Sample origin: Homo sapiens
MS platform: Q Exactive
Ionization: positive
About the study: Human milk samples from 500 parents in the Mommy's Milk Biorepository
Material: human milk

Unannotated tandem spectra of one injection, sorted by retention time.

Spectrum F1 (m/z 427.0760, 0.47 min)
mz,intensity
91.8905,9
98.9754,14
110.9756,5
143.0018,7
158.9965,15
170.9965,31
171.9997,6
177.0070,7
185.0125,11
189.0072,14
201.0071,11
219.0177,14
237.0284,6
261.0284,100
262.0318,10
279.0389,79
321.0498,32
322.0527,8

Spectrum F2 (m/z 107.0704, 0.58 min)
mz,intensity
53.0580,27
56.9140,30
60.0449,100
63.9363,30
70.0654,37
71.0049,26
75.8792,32
79.0544,53
80.0497,98
89.0598,45
97.0077,48

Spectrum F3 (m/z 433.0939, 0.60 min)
mz,intensity
67.0016,6
67.9026,6
93.8990,7
177.0134,10
233.8364,7
267.0451,9
268.9303,7
365.1060,100
366.1090,14

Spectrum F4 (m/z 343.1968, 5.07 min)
mz,intensity
80.9480,5
81.0701,3
91.0391,3
91.8904,2
91.8928,3
95.0856,3
109.1013,4
127.0390,4
133.0345,6
143.0191,3
145.0498,2
153.0548,2
161.0296,100
162.0302,11
163.0271,7
297.2984,4
327.2531,4
343.1964,15

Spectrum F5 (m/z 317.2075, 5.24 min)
mz,intensity
58.0673,5
80.9482,6
83.0360,5
91.8908,17
98.9646,5
113.0597,6
137.0274,6
255.1960,8
317.2073,100

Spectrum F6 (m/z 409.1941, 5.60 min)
mz,intensity
71.0859,2
80.9481,10
85.1014,2
90.9767,11
99.0443,2
149.0233,7
191.1544,13
216.9234,2
263.1391,3
281.1497,3
341.2067,100
342.2103,21
343.2214,2

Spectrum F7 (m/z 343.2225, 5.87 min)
mz,intensity
60.0448,4
80.9480,10
82.9451,4
85.0286,6
88.0757,5
90.9767,8
91.8909,3
102.9647,3
105.0336,4
106.0863,10
139.9099,3
145.8191,3
163.0754,6
206.8170,3
216.9236,3
258.7560,3
340.2637,3
343.2224,100

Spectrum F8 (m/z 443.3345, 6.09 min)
mz,intensity
53.0643,3
76.0794,4
90.9768,18
148.8152,4
153.9669,4
171.9423,5
372.4195,5
377.2672,27
443.3348,100

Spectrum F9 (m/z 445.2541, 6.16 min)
mz,intensity
89.0598,4
90.9768,43
151.0968,3
377.2416,3
377.2666,100
378.2702,27

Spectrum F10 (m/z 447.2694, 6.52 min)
mz,intensity
83.0856,3
90.9767,55
91.8906,12
105.0698,3
109.1012,5
121.1014,5
123.1169,4
184.9510,8
341.0113,4
379.2581,4
379.2824,100
380.2863,20
381.2889,4
413.2198,5

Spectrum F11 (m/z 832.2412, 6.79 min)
mz,intensity
73.0471,50
91.0575,100
91.8926,14
149.0450,40
167.0556,47
221.0846,45
225.0431,30
239.0953,72
240.0954,10
262.2537,10
281.0510,29
285.0103,39
299.0618,84
300.0620,12
355.0702,91
356.0711,18
357.0662,9
359.0277,16

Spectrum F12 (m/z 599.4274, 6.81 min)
mz,intensity
169.0497,24
204.1385,16
230.1179,38
231.1210,6
232.1335,57
233.1371,9
258.1125,7
260.1285,13
276.1233,45
277.1270,6
278.1393,9
294.1340,18
304.1181,20
322.1289,100
323.1324,19
340.1397,9
378.1917,27
379.1946,7

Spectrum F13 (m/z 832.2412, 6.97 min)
mz,intensity
73.0471,58
91.0575,96
149.0450,35
167.0556,48
221.0848,40
225.0432,30
239.0952,74
240.0959,7
268.9786,6
281.0512,17
285.0099,32
299.0620,100
300.0626,20
355.0702,95
356.0703,25
357.0689,7
359.0281,18
373.0804,6

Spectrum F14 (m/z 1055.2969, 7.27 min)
mz,intensity
73.0471,56
91.0574,77
149.0451,44
167.0556,59
221.0844,40
222.0852,7
225.0430,57
227.0226,13
239.0950,78
240.0958,13
281.0509,13
285.0099,29
286.0092,7
299.0620,100
300.0625,20
355.0703,58
356.0714,23
359.0287,28

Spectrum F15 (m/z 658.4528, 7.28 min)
mz,intensity
187.0755,50
191.0703,22
215.0704,100
217.0863,17
219.0654,23
233.0811,44
243.0654,31
261.0760,37
261.1487,24
263.0917,26
279.0865,18
289.1436,86
307.0815,30
317.1386,74
335.1490,24
363.2169,38
391.2119,63
392.2154,17

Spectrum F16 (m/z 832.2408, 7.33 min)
mz,intensity
73.0471,73
91.0575,100
149.0450,40
167.0556,51
221.0846,36
225.0431,29
227.0224,7
239.0952,53
240.0953,8
268.9787,7
281.0513,15
285.0099,34
299.0620,69
300.0624,13
344.9770,8
355.0703,53
356.0707,16
359.0289,13

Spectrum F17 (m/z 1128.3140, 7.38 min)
mz,intensity
73.0472,54
91.0574,100
149.0450,45
167.0557,50
221.0847,33
225.0430,46
239.0951,55
240.0941,7
281.0514,14
285.0096,25
299.0620,52
300.0618,7
337.3904,8
355.0702,24
359.0288,20
408.7948,7
726.5328,8
743.6719,8

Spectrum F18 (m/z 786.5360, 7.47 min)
mz,intensity
181.0496,20
241.0860,22
269.0809,37
287.0917,39
289.1074,22
305.1020,17
315.0864,76
317.1026,17
333.0971,100
334.1005,19
343.1542,18
351.1077,44
361.0922,26
371.1493,21
379.1027,48
389.1599,43
435.1651,22
445.2220,24

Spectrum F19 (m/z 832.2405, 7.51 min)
mz,intensity
73.0471,42
91.0575,65
149.0450,27
167.0556,35
221.0846,36
225.0431,23
239.0952,55
240.0955,7
281.0514,17
285.0099,23
299.0620,77
300.0624,15
355.0703,100
356.0709,27
357.0679,6
359.0288,14
373.0807,7
415.0372,6

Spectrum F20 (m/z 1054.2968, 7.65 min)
mz,intensity
73.0471,56
91.0574,86
149.0449,44
167.0556,51
221.0847,45
225.0432,45
227.0223,10
239.0952,94
281.0513,21
285.0098,18
295.1032,12
299.0620,100
300.0625,17
355.0702,84
356.0708,21
359.0284,28
415.0360,10
429.0881,12

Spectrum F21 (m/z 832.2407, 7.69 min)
mz,intensity
73.0471,98
91.0574,100
149.0450,49
167.0556,49
221.0845,32
225.0431,29
227.0225,6
239.0951,53
240.0950,6
268.9788,7
281.0510,13
285.0098,36
286.0097,7
299.0619,65
300.0622,13
355.0701,51
356.0703,15
359.0282,12

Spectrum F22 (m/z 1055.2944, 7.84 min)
mz,intensity
73.0471,55
91.0574,100
149.0450,53
167.0556,66
221.0846,50
222.0846,10
225.0431,54
227.0224,10
239.0952,81
240.0955,11
281.0515,19
285.0098,23
299.0620,83
300.0621,20
355.0704,48
356.0707,20
359.0291,22
360.0302,11

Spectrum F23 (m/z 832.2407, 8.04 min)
mz,intensity
73.0471,52
91.0575,100
149.0450,37
167.0556,51
221.0847,37
225.0432,30
227.0228,6
239.0952,54
268.9792,9
281.0513,18
285.0099,34
286.0107,7
299.0620,69
300.0623,15
344.9771,10
355.0703,49
356.0708,11
359.0287,15

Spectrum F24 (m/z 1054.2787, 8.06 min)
mz,intensity
73.0470,37
91.0575,75
149.0450,41
167.0556,56
221.0844,51
225.0431,47
227.0220,11
239.0951,82
240.0952,9
268.9777,8
281.0510,18
285.0099,26
295.1039,8
299.0619,100
300.0622,16
355.0701,76
356.0704,13
359.0296,23

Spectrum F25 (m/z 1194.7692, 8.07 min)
mz,intensity
57.0704,4
91.8921,2
107.0494,3
149.0598,3
163.1120,7
203.1067,15
204.1101,5
205.1225,3
219.1746,30
220.1780,3
259.1695,100
260.1730,48
261.1756,4
1086.4824,2

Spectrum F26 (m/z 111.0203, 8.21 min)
mz,intensity
69.0452,3
70.0655,2
78.9992,4
87.0042,6
88.0044,100
89.0021,41
97.0096,38
98.0073,20
100.0246,2
105.0036,2
106.0149,3
